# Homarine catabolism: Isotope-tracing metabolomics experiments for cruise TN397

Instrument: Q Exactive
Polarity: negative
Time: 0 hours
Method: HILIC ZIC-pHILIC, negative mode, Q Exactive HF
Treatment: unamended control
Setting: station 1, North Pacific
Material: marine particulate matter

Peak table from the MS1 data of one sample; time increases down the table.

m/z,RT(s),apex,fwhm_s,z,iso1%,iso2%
147.0556,1249,8.1e4,37,-,-,-
131.0435,1249,5.1e4,38,-,-,-
109.0509,1249,5.1e4,11,-,-,-
152.0822,1249,5.0e4,15,-,-,-
123.0666,1249,4.4e4,8,-,-,-
224.0942,1249,4.3e4,14,-,-,-
61.0366,1250,7.6e4,19,-,-,-
190.9184,1250,4.3e4,8,-,-,-
93.0335,1252,2.2e5,127,-,-,-
76.0028,1252,2.6e5,129,-,-,-
109.9409,1253,6.7e4,7,-,-,-
115.0754,1254,3.0e5,66,-,-,-
190.0619,1255,6.3e4,14,-,-,-
61.0173,1256,5.3e5,10,-,-,-
80.9157,1256,2.3e5,14,-,-,-
78.9177,1256,2.3e5,4,-,-,-
136.9391,1256,1.5e5,7,-,-,-
112.0029,1256,5.5e4,36,-,-,-
192.0775,1256,4.6e4,16,-,-,-
149.0824,1256,4.3e4,8,-,-,-
169.0513,1257,7.9e4,38,-,-,-
68.0243,1257,6.6e4,18,-,-,-
69.0163,1257,6.6e4,37,-,-,-
149.9619,1257,5.5e4,15,-,-,-
144.0195,1257,4.6e4,30,-,-,-
137.9397,1258,1.5e5,103,-,-,-
228.0699,1258,6.3e4,46,-,-,-
137.0711,1258,6.0e4,10,-,-,-
146.0463,1258,5.2e4,43,-,-,-
82.0399,1259,5.5e5,5,-,-,-
232.0841,1259,6.9e4,13,-,-,-
199.0734,1259,6.7e4,19,-,-,-
217.0728,1259,5.5e4,44,-,-,-
255.1001,1259,4.4e4,32,-,-,-
213.0891,1260,6.9e4,10,-,-,-
61.0366,1261,8.0e4,7,-,-,-
66.0166,1261,6.3e4,45,-,-,-
94.9632,1261,5.6e4,20,-,-,-
135.9442,1262,3.4e5,140,-,-,-
109.0033,1262,6.2e4,51,-,-,-
